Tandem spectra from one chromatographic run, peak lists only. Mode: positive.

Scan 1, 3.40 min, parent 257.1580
98.972 (43%)
131.062 (61%)
132.068 (94%)
132.959 (79%)
145.076 (32%)
150.969 (54%)
156.138 (100%)
157.141 (41%)
173.960 (48%)
215.152 (29%)

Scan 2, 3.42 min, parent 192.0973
106.065 (20%)
107.072 (24%)
108.080 (34%)
132.081 (7%)
134.060 (68%)
135.064 (7%)
149.084 (54%)
150.092 (100%)
151.095 (13%)
174.093 (12%)

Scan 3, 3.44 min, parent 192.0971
106.066 (23%)
107.073 (21%)
108.079 (43%)
132.081 (6%)
134.059 (58%)
135.066 (10%)
149.084 (34%)
150.092 (100%)
151.095 (8%)
174.090 (9%)

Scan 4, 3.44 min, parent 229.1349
120.084 (51%)
123.079 (84%)
127.010 (46%)
130.079 (60%)
145.041 (50%)
147.118 (100%)
151.040 (48%)
167.039 (63%)
169.053 (59%)
173.108 (52%)

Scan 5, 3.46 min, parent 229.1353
107.084 (92%)
124.085 (98%)
136.070 (76%)
137.100 (93%)
151.111 (92%)
175.026 (93%)
181.020 (96%)
183.093 (84%)
195.027 (98%)
201.103 (100%)

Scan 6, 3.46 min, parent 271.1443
111.026 (81%)
149.096 (100%)
150.062 (78%)
154.069 (78%)
166.017 (87%)
166.085 (78%)
171.063 (76%)
173.114 (82%)
251.168 (83%)
266.150 (83%)

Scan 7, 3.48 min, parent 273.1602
123.081 (25%)
132.959 (57%)
146.087 (12%)
165.086 (12%)
185.063 (14%)
191.969 (20%)
205.082 (18%)
257.076 (12%)
260.256 (14%)
271.154 (100%)

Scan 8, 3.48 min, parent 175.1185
98.977 (6%)
104.049 (4%)
110.975 (7%)
119.063 (10%)
131.061 (38%)
132.068 (100%)
132.114 (4%)
133.071 (13%)
145.073 (23%)
148.117 (4%)

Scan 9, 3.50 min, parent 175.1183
64.888 (4%)
98.974 (9%)
119.060 (8%)
131.061 (34%)
131.088 (6%)
132.068 (100%)
133.074 (19%)
136.084 (5%)
145.077 (13%)
157.080 (6%)

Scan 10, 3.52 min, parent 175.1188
98.971 (7%)
119.058 (6%)
120.065 (6%)
131.060 (22%)
132.068 (100%)
133.070 (13%)
145.076 (18%)
146.087 (14%)
159.092 (10%)

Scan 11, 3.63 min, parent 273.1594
123.081 (62%)
132.959 (59%)
149.960 (59%)
150.969 (61%)
168.105 (88%)
173.959 (62%)
214.109 (80%)
215.064 (78%)
245.069 (100%)
271.118 (64%)

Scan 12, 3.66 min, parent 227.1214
105.069 (24%)
109.064 (14%)
121.099 (45%)
123.080 (100%)
135.081 (35%)
145.101 (15%)
149.096 (24%)
163.109 (19%)
181.059 (11%)
191.104 (16%)

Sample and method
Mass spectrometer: impact
Material: sea spray aerosol
Method: injection 10 uL
Extract: aerosol headspace collection
Data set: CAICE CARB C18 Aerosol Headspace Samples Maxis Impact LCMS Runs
